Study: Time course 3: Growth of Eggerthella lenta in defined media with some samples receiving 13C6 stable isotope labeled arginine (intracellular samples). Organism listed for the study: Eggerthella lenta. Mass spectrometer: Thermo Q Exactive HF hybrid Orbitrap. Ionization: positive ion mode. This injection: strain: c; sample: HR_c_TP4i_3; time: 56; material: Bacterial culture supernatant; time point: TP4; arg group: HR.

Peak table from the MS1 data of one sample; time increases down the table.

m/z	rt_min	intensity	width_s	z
269.983	7.13	1.7e5	5	-
175.119	7.13	1.7e5	5	-
254.008	7.13	9.1e4	5	-
273.054	7.13	7.4e4	5	-
345.185	7.13	6.9e4	4	-
237.087	7.13	6.8e4	2	-
448.211	7.13	5.7e4	3	-
234.027	7.13	5.2e4	5	-
317.116	7.13	4.3e4	2	-
139.119	7.13	4.3e4	3	-
137.119	7.13	4.2e4	3	-
192.040	7.13	3.8e4	6	-
214.067	7.14	1.9e5	7	-
133.099	7.14	1.2e5	5	-
196.180	7.14	1.1e5	18	-
138.122	7.14	6.2e4	3	-
196.156	7.14	5.9e4	5	-
91.113	7.14	5.3e4	4	-
119.100	7.14	4.7e4	4	-
200.074	7.14	4.6e4	30	-
243.980	7.14	4.5e4	4	-
214.109	7.15	2.3e5	6	-
84.081	7.15	1.1e5	7	-
221.093	7.15	5.9e4	3	-
157.134	7.15	4.7e4	31	-
263.025	7.15	4.1e4	5	-
277.025	7.16	5.4e4	5	-
70.065	7.17	2.8e5	11	1
198.177	7.17	1.5e5	9	-
214.128	7.17	6.3e4	11	-
150.128	7.17	3.8e4	11	-
62.060	7.18	2.3e5	3	-
231.103	7.18	5.5e4	29	-
159.027	7.18	4.1e4	18	-
232.114	7.18	3.9e4	8	-
196.166	7.21	2.4e5	7	-
84.081	7.21	1.3e5	13	-
198.181	7.21	8.6e4	8	-
216.081	7.21	7.3e4	10	-
170.160	7.21	5.9e4	3	-
139.988	7.21	4.3e4	29	-
196.153	7.21	3.8e4	11	-
92.037	7.22	1.4e5	13	-
287.889	7.22	4.8e4	10	-
131.930	7.22	4.2e4	9	-
196.162	7.25	1.5e5	35	-
140.996	7.25	5.1e4	34	-
196.156	7.25	5.0e4	8	-
106.086	7.26	2.5e5	3	-
114.091	7.26	1.8e5	3	-
102.128	7.26	1.3e5	3	-
158.024	7.26	7.5e4	4	-
223.988	7.26	4.4e4	33	-
70.065	7.28	2.7e5	11	-
90.055	7.28	2.6e5	11	-
159.969	7.28	1.2e5	27	-
214.972	7.28	1.1e5	10	-
184.985	7.28	1.1e5	33	-
213.213	7.28	1.0e5	17	-
180.990	7.28	3.9e4	31	-
77.039	7.29	5.6e5	9	-
209.171	7.29	3.1e5	3	-
88.076	7.29	1.9e5	17	-
187.058	7.29	1.9e5	3	-
172.957	7.29	8.0e4	12	-
197.168	7.29	5.1e4	19	-
203.032	7.29	4.9e4	5	-
186.981	7.29	4.8e4	29	-
209.946	7.29	4.2e4	23	-
118.069	7.29	3.8e4	9	-
236.939	7.29	3.6e4	7	-
103.956	7.30	7.2e4	10	-
113.964	7.30	7.1e4	35	-
138.996	7.30	4.7e4	7	-
143.959	7.30	4.5e4	18	-
141.102	7.30	3.8e4	15	-
214.150	7.31	1.5e5	3	-
77.039	7.33	4.7e5	9	1
153.102	7.33	1.7e5	7	-
60.045	7.33	1.6e5	13	-
214.978	7.33	4.5e4	13	-
208.181	7.33	4.4e4	22	-
197.168	7.34	4.5e4	17	-
106.086	7.35	2.7e5	12	-
122.081	7.35	1.8e5	4	-
136.076	7.35	1.8e5	35	1
102.055	7.35	1.5e5	3	-
175.119	7.35	1.4e5	3	-
194.023	7.35	1.3e5	4	-
353.029	7.35	8.5e4	3	-
375.011	7.35	5.6e4	3	-
61.011	7.35	5.4e4	3	-
239.954	7.35	5.0e4	5	-
87.026	7.35	4.3e4	3	-
119.086	7.35	4.0e4	16	-
138.055	7.36	1.9e5	3	-
271.966	7.36	1.3e5	5	-
249.983	7.36	1.3e5	5	-
245.005	7.36	1.1e5	4	-
248.975	7.36	7.9e4	4	-
123.055	7.38	5.7e5	4	1
214.054	7.38	3.7e4	11	-
161.111	7.39	3.7e5	3	-
196.180	7.39	9.8e4	17	-
163.111	7.39	6.1e4	3	-
99.092	7.41	5.3e4	16	-
105.070	7.42	1.3e5	33	-
86.060	7.42	1.2e5	10	-
90.055	7.43	1.9e5	9	-
92.037	7.43	1.3e5	4	-
85.076	7.43	1.0e5	7	-
132.104	7.43	4.0e4	4	-
103.956	7.44	8.0e4	12	-
214.134	7.44	4.2e4	11	-
210.125	7.44	4.1e4	4	-
122.064	7.48	5.7e4	4	-
105.037	7.48	5.3e4	4	-
194.118	7.51	2.9e5	42	-
95.049	7.51	1.6e5	5	1
158.024	7.51	9.3e4	7	-
121.966	7.51	5.0e4	14	-
214.029	7.52	1.8e5	6	-
198.181	7.52	8.2e4	8	-
142.948	7.52	6.9e4	19	-
60.045	7.54	1.7e5	10	-
151.109	7.54	1.1e5	5	-
74.098	7.54	9.5e4	15	-
64.016	7.54	9.5e4	13	-
105.070	7.55	1.1e5	3	-
74.060	7.55	9.7e4	4	-
195.122	7.55	5.2e4	40	-
118.069	7.55	3.8e4	17	-
198.177	7.57	1.3e5	17	-
86.060	7.57	1.1e5	9	-
84.081	7.59	1.5e5	24	-
92.037	7.59	1.2e5	3	-
107.967	7.59	5.8e4	5	-
215.105	7.60	6.9e4	8	-
164.930	7.60	6.3e4	4	-
80.948	7.60	3.9e4	11	-
214.034	7.61	1.9e5	9	-
214.151	7.61	1.2e5	7	-
121.087	7.61	3.9e4	3	-
214.144	7.62	1.3e5	6	-
132.113	7.62	1.2e5	3	-
198.177	7.62	8.0e4	4	-
226.046	7.63	2.1e5	6	-
117.068	7.63	1.6e5	3	-
137.130	7.63	8.6e4	3	-
362.020	7.63	8.2e4	6	-
154.095	7.63	4.9e4	4	-
294.033	7.63	4.1e4	4	-
182.082	7.66	4.6e5	7	1
362.927	7.66	4.2e5	6	1
120.104	7.66	4.2e5	24	-
498.902	7.66	1.9e5	5	-
218.152	7.66	1.5e5	7	-
116.081	7.66	9.8e4	7	-
211.070	7.66	7.3e4	5	-
118.081	7.66	7.2e4	7	-
634.876	7.66	7.0e4	4	-
207.107	7.66	6.6e4	7	-
220.168	7.66	6.2e4	7	-
140.068	7.66	6.1e4	8	-
165.055	7.66	5.9e4	6	-
702.864	7.66	4.7e4	4	-
87.044	7.66	4.6e4	16	-
569.975	7.66	4.0e4	7	-
64.016	7.67	5.4e5	5	1
148.099	7.67	3.9e5	8	-
165.132	7.67	3.3e5	6	-
430.914	7.67	3.0e5	6	-
294.939	7.67	2.5e5	7	-
116.061	7.67	1.7e5	4	-
566.890	7.67	1.3e5	4	-
116.080	7.67	1.3e5	7	-
246.116	7.67	1.0e5	5	-
224.134	7.67	8.8e4	7	-
234.035	7.67	5.9e4	9	-
189.087	7.67	5.7e4	8	-
214.126	7.67	5.6e4	19	-
170.081	7.67	4.6e4	6	-
126.055	7.67	4.1e4	47	-
770.851	7.67	4.1e4	3	-
116.093	7.68	3.6e5	4	-
116.047	7.68	2.1e5	5	-
104.071	7.68	2.1e5	42	-
434.000	7.68	8.3e4	6	-
119.083	7.68	8.2e4	5	-
230.038	7.68	7.9e4	4	-
214.035	7.69	1.9e5	5	-
366.013	7.69	7.9e4	6	-
298.025	7.70	2.8e5	4	-
363.997	7.70	1.3e5	5	-
431.985	7.70	1.2e5	7	-
501.988	7.70	8.9e4	5	-
499.972	7.70	8.2e4	7	-
567.959	7.70	5.7e4	5	-
433.055	7.70	4.1e4	4	-
501.043	7.70	3.9e4	4	-
435.071	7.70	3.9e4	4	-
296.010	7.71	3.4e5	6	-
121.088	7.71	1.8e5	6	-
105.045	7.71	1.4e5	8	-
329.153	7.71	7.9e4	6	-
297.080	7.71	6.7e4	3	-
157.097	7.71	6.2e4	7	-
367.083	7.71	6.0e4	3	-
97.076	7.71	5.7e4	7	-
331.169	7.71	5.7e4	7	-
109.076	7.71	4.9e4	47	-
146.118	7.71	4.8e4	7	-
130.086	7.72	2.7e5	24	-
71.069	7.72	2.5e5	6	-
60.045	7.72	1.9e5	10	-
88.076	7.72	1.6e5	12	-
198.177	7.72	1.5e5	6	-
138.053	7.72	1.4e5	3	-
116.423	7.72	9.6e4	9	-
180.075	7.72	8.2e4	6	-
77.037	7.72	6.3e4	12	-
214.050	7.72	6.0e4	5	-
231.130	7.72	5.7e4	28	-
165.064	7.72	5.5e4	12	-
365.067	7.72	5.5e4	4	-
311.233	7.72	4.6e4	6	-
159.027	7.72	4.2e4	19	-
214.116	7.76	1.6e5	7	-
215.105	7.76	1.1e5	20	-
214.130	7.76	7.0e4	6	-
214.067	7.77	2.5e5	5	-
214.150	7.77	2.2e5	12	-
88.076	7.77	1.9e5	7	-
164.930	7.77	8.8e4	13	-
83.060	7.77	8.7e4	52	-
250.178	7.77	6.5e4	12	-
216.923	7.77	5.8e4	10	-
372.882	7.77	4.9e4	14	-
89.071	7.77	4.0e4	12	-
214.070	7.78	3.8e5	3	-
90.055	7.78	3.4e5	12	-
114.092	7.78	2.6e5	31	-
102.128	7.78	1.8e5	16	-
196.159	7.78	1.6e5	21	-
304.894	7.78	1.3e5	17	-
229.155	7.78	1.1e5	4	-
214.121	7.78	9.0e4	7	-
243.942	7.78	6.5e4	9	-
184.889	7.78	4.5e4	7	-
216.073	7.78	4.0e4	5	-
141.102	7.78	3.9e4	5	-
95.049	7.79	2.1e5	17	-
214.057	7.79	6.2e4	7	-
562.846	7.79	4.0e4	11	-
214.054	7.80	7.5e4	14	-
200.074	7.80	4.7e4	11	-
220.170	7.80	3.8e4	9	-
167.154	7.81	5.1e4	17	-
132.108	7.82	4.7e4	5	-
78.042	7.83	5.1e4	5	-
214.035	7.85	2.1e5	5	-
213.213	7.85	1.4e5	10	-
214.972	7.85	1.3e5	10	-
198.195	7.85	5.6e4	12	-
218.153	7.85	5.4e4	7	-
214.049	7.85	4.6e4	3	-
196.121	7.85	4.1e4	3	-
92.037	7.86	2.2e5	21	-
196.180	7.86	1.5e5	25	-
157.084	7.86	6.4e4	14	-
162.907	7.86	5.5e4	14	-
148.097	7.87	4.7e5	5	1
95.049	7.87	2.6e5	6	1
198.177	7.87	2.0e5	14	-
90.977	7.87	1.5e5	13	-
85.076	7.87	1.3e5	39	-
107.967	7.87	1.2e5	24	-
197.168	7.87	8.4e4	19	-
133.085	7.87	6.9e4	4	-
214.129	7.87	5.3e4	8	-
200.164	7.87	4.6e4	12	-
128.118	7.88	2.1e5	17	-
100.112	7.88	1.6e5	24	-
80.948	7.88	4.8e4	21	-
195.123	7.88	3.8e4	8	-
139.050	7.88	3.7e4	10	-
171.186	7.89	1.4e5	3	-
215.104	7.89	1.1e5	16	-
233.122	7.89	6.8e4	59	-
77.037	7.89	6.3e4	7	-
236.907	7.89	4.1e4	15	-
238.908	7.89	3.8e4	13	-
90.055	7.90	4.4e5	8	-
214.071	7.90	3.6e5	8	-
214.112	7.90	1.7e5	4	-
111.092	7.90	1.7e5	29	-
105.045	7.90	1.6e5	11	-
216.081	7.90	1.0e5	6	-
196.156	7.90	7.0e4	8	-
150.113	7.90	5.5e4	18	-
184.181	7.90	4.6e4	12	-
183.108	7.90	4.2e4	17	-
60.045	7.91	3.2e5	19	-
120.104	7.91	2.7e5	7	-
214.972	7.91	1.3e5	10	-
142.948	7.91	1.0e5	46	-
209.946	7.91	5.6e4	23	-
196.121	7.96	5.5e4	7	-
159.027	7.96	5.2e4	8	-
210.197	7.96	4.5e4	34	-
139.050	7.96	4.2e4	9	-
220.170	7.96	4.0e4	4	-
70.065	7.97	3.0e5	9	-
214.035	7.97	2.7e5	4	-
95.049	7.97	2.6e5	11	-
142.004	7.97	1.8e5	31	-
102.128	7.97	1.5e5	5	-
155.118	7.97	4.3e4	58	-
134.060	8.00	1.2e5	8	-
198.124	8.00	6.4e4	31	-
196.220	8.00	5.8e4	32	-
78.042	8.00	4.9e4	8	-
172.957	8.00	4.0e4	19	-
215.151	8.00	3.7e4	18	-
106.050	8.00	3.6e4	7	-
198.196	8.01	6.2e4	10	-
171.113	8.01	3.8e4	62	-
518.318	8.01	3.8e4	13	-
124.076	8.01	3.7e4	11	-
214.109	8.03	3.5e5	21	-
214.146	8.03	3.0e5	8	-
132.077	8.03	1.7e5	4	1
196.153	8.03	8.5e4	13	-
189.124	8.03	7.9e4	4	-
134.019	8.03	6.4e4	3	-
196.187	8.03	5.9e4	11	-
119.086	8.03	5.6e4	23	-
223.150	8.04	2.5e5	3	-
150.059	8.04	2.1e5	52	-
213.207	8.04	8.4e4	10	-
214.057	8.04	7.4e4	4	-
132.105	8.04	7.1e4	10	-
211.963	8.04	6.7e4	3	-
199.975	8.04	4.3e4	18	-
121.966	8.04	4.0e4	15	-
140.962	8.04	3.8e4	21	-
100.112	8.05	1.5e5	9	-
214.978	8.05	9.0e4	17	-
218.153	8.05	4.6e4	13	-
168.920	8.05	3.7e4	14	-
215.105	8.07	1.1e5	13	-
147.077	8.07	6.3e4	4	-
197.166	8.07	5.0e4	27	-
214.204	8.07	4.7e4	7	-
105.045	8.08	1.8e5	29	-
192.138	8.08	1.7e5	84	-
119.086	8.08	5.9e4	4	-
60.045	8.09	3.4e5	5	-
214.031	8.09	3.2e5	8	1
102.128	8.09	1.5e5	14	-
197.168	8.09	8.8e4	38	-
195.123	8.09	5.0e4	15	-
139.050	8.09	4.6e4	8	-
287.889	8.09	3.8e4	18	-
216.081	8.10	1.0e5	6	-
215.081	8.10	7.9e4	10	-
74.098	8.10	7.8e4	7	-
196.119	8.10	6.2e4	20	-
198.177	8.11	2.5e5	11	-
125.071	8.11	9.9e4	60	-
277.910	8.11	4.2e4	22	-
195.123	8.11	3.8e4	7	-
200.074	8.12	4.5e4	19	-
172.153	8.13	6.7e4	41	-
78.042	8.13	4.4e4	6	-
103.956	8.14	7.8e4	18	-
129.102	8.16	3.1e5	6	1
95.049	8.16	2.3e5	9	1
196.180	8.16	1.5e5	10	-
220.170	8.16	4.3e4	30	-
371.316	8.16	4.0e4	59	-
182.191	8.16	4.0e4	47	-
122.081	8.17	2.7e5	7	-
241.100	8.17	1.7e5	9	-
129.066	8.17	1.0e5	6	-
494.813	8.17	6.1e4	16	-
148.112	8.17	4.8e4	23	-
128.107	8.17	4.7e4	45	-
392.968	8.17	4.3e4	6	-
164.030	8.19	5.5e5	7	-
112.087	8.19	1.3e5	2	-
146.027	8.19	1.1e5	4	-
189.124	8.19	1.0e5	3	-
118.069	8.19	5.0e4	15	-
159.027	8.19	4.0e4	9	-
412.102	8.20	2.6e5	4	1
434.084	8.20	2.5e5	4	1
315.025	8.20	1.9e5	5	-
175.108	8.20	1.3e5	3	-
216.081	8.20	1.1e5	10	-
